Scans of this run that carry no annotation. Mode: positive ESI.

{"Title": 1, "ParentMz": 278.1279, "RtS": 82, "mz": [74.9944, 76.9897, 84.0485, 84.9974, 89.0125, 105.0417, 118.0586, 125.9982, 127.0079, 130.0602, 137.0153, 144.0561, 145.0583, 149.0391, 152.0495, 162.0310, 185.0780, 198.0978, 219.0517, 221.1105, 276.1150, 278.1264], "intensity": [995, 75, 137, 455, 132, 128, 172, 64, 71, 103, 65, 999, 123, 91, 62, 77, 114, 94, 159, 137, 75, 271]}

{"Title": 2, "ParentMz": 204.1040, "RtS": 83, "mz": [70.0331, 73.9913, 84.0156, 84.9961, 91.0244, 93.0180, 93.0317, 96.0171, 99.0157, 105.0416, 116.0454, 117.0330, 118.0383, 121.0124, 127.0085, 132.0192, 134.0577, 138.0334, 139.0253, 144.0546, 160.0175, 178.0289], "intensity": [342, 999, 68, 80, 69, 104, 83, 112, 167, 250, 159, 93, 92, 75, 76, 757, 150, 68, 76, 144, 351, 460]}

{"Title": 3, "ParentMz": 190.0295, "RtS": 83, "mz": [89.0088, 105.0412, 116.0226, 117.0255, 129.0188, 134.0372, 144.0202, 144.0552, 145.0224, 146.0336, 162.0323, 163.0357, 190.0295], "intensity": [91, 42, 348, 28, 15, 14, 695, 11, 39, 20, 999, 90, 18]}

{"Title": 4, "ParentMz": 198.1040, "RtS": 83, "mz": [68.0167, 69.0019, 84.0493, 84.9963, 93.0389, 95.0311, 96.0333, 100.0485, 105.0403, 109.0495, 110.0330, 110.9894, 111.0277, 121.0130, 125.9979, 129.0046, 134.9984, 135.0588, 136.0840, 154.1086, 155.0559, 179.1342], "intensity": [60, 36, 27, 54, 22, 999, 28, 23, 23, 23, 113, 36, 60, 125, 26, 27, 23, 22, 24, 47, 24, 33]}

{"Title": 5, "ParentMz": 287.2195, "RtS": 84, "mz": [84.0505, 86.0657, 99.0514, 116.0437, 125.9977, 127.0064, 130.0033, 130.0381, 130.0602, 142.0987, 184.1485, 185.0773, 185.9963, 187.0006, 189.1406, 204.0106, 210.1312, 228.1425, 232.0070, 235.0365, 267.0393, 287.2185], "intensity": [140, 72, 59, 40, 65, 78, 55, 46, 361, 50, 70, 149, 166, 46, 121, 244, 61, 70, 53, 112, 59, 999]}

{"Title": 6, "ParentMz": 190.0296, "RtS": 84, "mz": [89.0079, 105.0425, 116.0224, 117.0251, 129.0182, 130.0394, 144.0202, 145.0234, 146.0354, 162.0324, 163.0367, 164.0382, 190.0287], "intensity": [87, 51, 351, 18, 20, 18, 773, 58, 16, 999, 86, 11, 16]}

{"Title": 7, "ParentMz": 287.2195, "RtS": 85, "mz": [70.0319, 71.0518, 84.0496, 86.0654, 125.9987, 127.0055, 130.0603, 131.0651, 142.0985, 144.0557, 144.1126, 184.1496, 185.0767, 185.9977, 189.1396, 204.0101, 228.1422, 235.0372, 238.0344, 266.0293, 267.0383, 287.2184], "intensity": [48, 77, 117, 93, 142, 103, 260, 60, 54, 55, 79, 61, 105, 203, 146, 321, 90, 132, 72, 49, 105, 999]}

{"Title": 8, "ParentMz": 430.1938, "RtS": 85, "mz": [124.9898, 125.9959, 127.0065, 144.0567, 184.0704, 185.0777, 186.0843, 291.1027, 309.1146, 310.1161, 311.1133, 325.1096, 327.1253, 328.1284, 329.1243, 343.1214, 353.1047, 368.1905, 371.1161, 386.2024, 387.2047, 388.1958], "intensity": [61, 31, 143, 37, 30, 80, 32, 107, 890, 169, 60, 39, 999, 224, 44, 52, 76, 80, 43, 345, 46, 35]}

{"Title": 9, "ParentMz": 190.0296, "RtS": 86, "mz": [89.0086, 91.0257, 105.0438, 116.0226, 117.0262, 130.0391, 134.0372, 144.0200, 145.0227, 146.0360, 162.0323, 163.0359, 172.0190, 190.0279], "intensity": [116, 10, 14, 343, 41, 10, 12, 741, 34, 30, 999, 70, 10, 18]}

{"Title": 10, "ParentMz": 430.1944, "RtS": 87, "mz": [86.0661, 124.9908, 125.9976, 127.0070, 175.0946, 185.0755, 291.1041, 292.1048, 309.1136, 310.1175, 311.1129, 325.1093, 327.1259, 328.1291, 329.1226, 335.0919, 343.1220, 353.1074, 368.1896, 371.1180, 386.2012, 387.2048], "intensity": [37, 68, 30, 113, 30, 72, 112, 55, 711, 149, 46, 42, 999, 207, 47, 39, 73, 86, 83, 36, 290, 83]}

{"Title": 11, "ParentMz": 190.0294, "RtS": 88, "mz": [89.0085, 91.0246, 105.0415, 116.0220, 117.0258, 118.0376, 129.0165, 130.0396, 144.0199, 145.0226, 146.0361, 162.0325, 163.0369, 188.1439, 190.0290], "intensity": [114, 20, 55, 438, 31, 12, 12, 25, 738, 42, 30, 999, 79, 15, 21]}

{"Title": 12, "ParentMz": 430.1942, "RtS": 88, "mz": [124.9903, 125.9987, 127.0070, 128.0110, 184.0682, 185.0773, 186.0853, 291.1040, 307.1022, 309.1151, 310.1178, 311.1159, 327.1258, 328.1288, 329.1257, 335.0969, 343.1220, 353.1054, 368.1890, 371.1157, 386.2021, 387.2051], "intensity": [39, 49, 194, 29, 27, 68, 36, 104, 26, 777, 185, 33, 999, 211, 66, 41, 55, 76, 106, 39, 313, 63]}

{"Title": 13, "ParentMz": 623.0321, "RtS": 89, "mz": [287.9328, 289.9294, 291.9264, 331.9420, 351.9524, 353.9454, 393.9630, 395.9594, 413.9698, 415.9670, 455.9829, 457.9756, 475.9861, 477.9834, 540.0040, 541.0076, 558.0171, 623.0318], "intensity": [44, 59, 45, 113, 78, 50, 167, 48, 115, 146, 154, 45, 131, 352, 925, 99, 246, 999]}

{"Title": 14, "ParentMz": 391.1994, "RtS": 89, "mz": [86.0660, 98.0674, 116.0427, 128.0820, 164.0844, 170.0588, 184.0767, 194.0616, 194.0980, 212.1097, 213.1140, 229.1371, 230.1211, 231.1249, 242.0863, 248.1329, 307.1523, 308.1559, 337.1636, 355.1761, 356.1815, 373.1876], "intensity": [34, 30, 95, 39, 122, 27, 25, 28, 57, 161, 32, 53, 999, 138, 54, 47, 332, 53, 29, 231, 47, 69]}

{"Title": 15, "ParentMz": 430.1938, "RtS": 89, "mz": [86.0664, 110.0430, 124.9917, 127.0064, 138.0298, 184.0738, 185.0753, 186.0874, 291.1029, 309.1142, 310.1174, 311.1148, 327.1259, 328.1295, 329.1219, 335.0936, 343.1210, 353.1059, 368.1918, 371.1177, 386.2022, 387.2039], "intensity": [28, 30, 40, 141, 29, 32, 108, 42, 116, 780, 145, 42, 999, 216, 38, 42, 42, 63, 96, 28, 304, 93]}

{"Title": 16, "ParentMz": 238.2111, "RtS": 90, "mz": [72.0488, 75.0112, 95.0314, 97.0470, 98.0516, 98.9473, 105.0426, 120.0546, 136.0133, 146.0359, 151.0980, 164.0525, 167.1320, 168.1363, 171.0561, 178.0504, 180.1033, 208.0875, 226.0979, 227.1046, 236.1312, 238.2143], "intensity": [51, 14, 19, 210, 14, 32, 19, 23, 14, 28, 11, 15, 999, 95, 21, 28, 11, 166, 26, 10, 148, 43]}

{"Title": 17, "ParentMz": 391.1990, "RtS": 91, "mz": [86.0654, 116.0432, 128.0811, 164.0847, 168.0785, 170.0584, 184.0767, 194.0612, 194.0978, 212.1100, 213.1138, 229.1379, 230.1214, 231.1245, 242.0853, 248.1333, 307.1523, 308.1552, 337.1662, 355.1760, 356.1792, 373.1870], "intensity": [37, 97, 35, 138, 23, 22, 24, 32, 61, 185, 42, 61, 999, 128, 69, 51, 342, 60, 35, 280, 46, 46]}

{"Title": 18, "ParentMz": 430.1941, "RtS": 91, "mz": [110.0449, 124.9902, 127.0068, 169.0233, 185.0766, 186.0865, 291.1024, 309.1145, 310.1184, 311.1166, 325.1091, 327.1259, 328.1288, 329.1252, 335.0978, 343.1220, 353.1056, 368.1916, 371.1169, 386.2030, 387.2057, 388.2090], "intensity": [35, 61, 198, 32, 85, 36, 81, 703, 167, 64, 32, 999, 211, 91, 49, 71, 57, 90, 34, 330, 69, 31]}

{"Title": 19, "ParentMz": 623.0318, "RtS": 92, "mz": [289.9297, 331.9439, 351.9485, 393.9610, 413.9692, 415.9675, 455.9820, 475.9908, 477.9839, 540.0038, 541.0019, 558.0135, 623.0306], "intensity": [53, 75, 67, 153, 106, 101, 147, 160, 299, 885, 94, 236, 999]}

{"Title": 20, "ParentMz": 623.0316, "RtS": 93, "mz": [289.9275, 331.9429, 351.9504, 373.9560, 393.9644, 413.9676, 415.9656, 455.9810, 457.9762, 475.9894, 477.9835, 540.0028, 541.0042, 558.0143, 623.0318], "intensity": [48, 52, 72, 45, 195, 129, 89, 159, 43, 197, 334, 924, 80, 267, 999]}

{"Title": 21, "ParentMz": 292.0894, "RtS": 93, "mz": [70.0331, 73.9911, 84.0122, 96.0143, 97.9942, 116.0439, 120.0540, 122.0328, 124.0130, 130.0240, 140.0475, 142.0257, 144.0561, 145.0609, 150.0309, 162.0326, 168.0433, 185.0792, 186.0560, 196.0389, 214.0513, 232.0644], "intensity": [118, 146, 103, 106, 109, 144, 323, 105, 194, 112, 239, 117, 849, 151, 999, 248, 857, 126, 165, 119, 240, 310]}

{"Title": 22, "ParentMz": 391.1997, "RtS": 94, "mz": [86.0660, 116.0438, 128.0820, 138.0299, 164.0841, 170.0593, 184.0768, 194.0623, 194.0971, 212.1091, 213.1147, 229.1388, 230.1217, 231.1254, 242.0858, 248.1335, 307.1527, 308.1572, 337.1657, 355.1764, 356.1774, 373.1870], "intensity": [34, 110, 46, 25, 110, 24, 29, 24, 58, 180, 43, 73, 999, 118, 47, 60, 390, 47, 32, 292, 47, 72]}

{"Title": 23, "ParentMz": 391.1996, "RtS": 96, "mz": [86.0665, 116.0433, 127.0083, 128.0807, 164.0847, 170.0586, 194.0984, 196.1134, 212.1093, 213.1141, 229.1370, 230.1212, 231.1253, 242.0852, 248.1331, 289.0890, 307.1526, 308.1567, 337.1638, 355.1756, 356.1778, 373.1869], "intensity": [30, 79, 19, 27, 118, 25, 37, 19, 161, 30, 63, 999, 118, 49, 69, 20, 331, 51, 22, 273, 46, 78]}

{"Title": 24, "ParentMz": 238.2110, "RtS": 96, "mz": [72.0486, 97.0464, 98.0530, 98.9464, 105.0432, 110.0419, 120.0547, 127.0080, 144.0217, 167.1320, 168.1357, 171.0549, 175.0623, 178.0482, 236.1310, 238.2109], "intensity": [50, 229, 12, 14, 20, 10, 16, 10, 11, 999, 84, 14, 12, 12, 131, 28]}

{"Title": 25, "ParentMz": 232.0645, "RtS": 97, "mz": [72.0125, 84.0133, 88.0809, 94.0359, 99.9914, 105.0381, 114.0275, 115.0296, 127.0062, 128.0092, 129.0029, 130.0955, 140.0437, 142.0979, 143.0019, 143.1023, 144.0559, 150.0328, 158.0923, 159.1263, 168.0442, 186.0893], "intensity": [60, 96, 131, 57, 97, 76, 330, 57, 999, 73, 65, 118, 67, 744, 68, 71, 303, 186, 64, 303, 109, 101]}

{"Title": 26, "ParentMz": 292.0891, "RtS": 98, "mz": [70.0332, 73.9907, 99.0150, 105.0406, 116.0067, 116.0428, 120.0541, 122.0328, 124.0133, 132.0183, 140.0466, 142.0243, 144.0565, 145.0606, 150.0311, 151.0348, 162.0318, 168.0435, 185.0872, 186.0553, 214.0511, 232.0643], "intensity": [199, 167, 123, 123, 101, 222, 419, 122, 323, 98, 383, 167, 710, 158, 999, 130, 94, 968, 102, 371, 244, 338]}

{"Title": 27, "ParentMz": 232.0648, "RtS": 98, "mz": [69.0253, 72.0106, 88.0827, 93.0158, 97.9936, 99.9931, 105.0414, 114.0279, 124.0129, 127.0061, 128.0096, 130.0949, 140.0467, 142.0977, 143.0009, 143.1009, 144.0569, 150.0305, 159.1289, 160.0502, 168.0432, 186.0823], "intensity": [73, 73, 188, 76, 88, 134, 101, 185, 94, 999, 127, 143, 77, 813, 101, 86, 349, 155, 386, 85, 159, 98]}

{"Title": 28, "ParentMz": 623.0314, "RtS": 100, "mz": [125.9643, 287.9323, 289.9292, 290.9138, 331.9443, 351.9495, 393.9619, 413.9673, 415.9639, 455.9803, 457.9778, 475.9889, 477.9843, 540.0030, 541.0089, 558.0145, 623.0314], "intensity": [42, 64, 52, 50, 62, 65, 153, 119, 97, 143, 46, 192, 292, 844, 108, 259, 999]}

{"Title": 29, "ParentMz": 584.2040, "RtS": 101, "mz": [118.0047, 147.0344, 149.0512, 177.0104, 181.0273, 199.0507, 231.0253, 254.0472, 288.0501, 293.0849, 308.0627, 325.0879, 326.0879, 327.0852, 379.1037, 436.1251, 437.1463, 454.1359, 455.1384, 509.1657, 566.1934, 584.1993], "intensity": [57, 268, 159, 123, 73, 52, 284, 67, 81, 46, 48, 999, 127, 96, 68, 88, 101, 237, 51, 43, 110, 44]}

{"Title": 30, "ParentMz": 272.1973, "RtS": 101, "mz": [70.0320, 72.0488, 84.9982, 86.0649, 97.0449, 103.0246, 105.0411, 106.0446, 109.0010, 121.0378, 127.0072, 130.0379, 130.0611, 144.0594, 155.0467, 156.0615, 182.1000, 201.1189, 202.1229, 211.0322, 229.0469, 272.1957], "intensity": [16, 48, 17, 23, 31, 17, 300, 39, 18, 24, 27, 21, 21, 25, 16, 25, 21, 999, 110, 21, 27, 69]}

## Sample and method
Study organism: Several mushrooms species
MS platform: impact HD
Study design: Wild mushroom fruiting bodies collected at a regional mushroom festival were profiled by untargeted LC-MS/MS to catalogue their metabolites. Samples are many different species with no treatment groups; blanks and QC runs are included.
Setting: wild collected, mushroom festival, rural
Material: mushroom fruiting body tissue
Extract: methanol
Dataset: Mount Pisgah Mushrooms 2019 Samples
Keywords: Mushrooms, Mount Pisgah
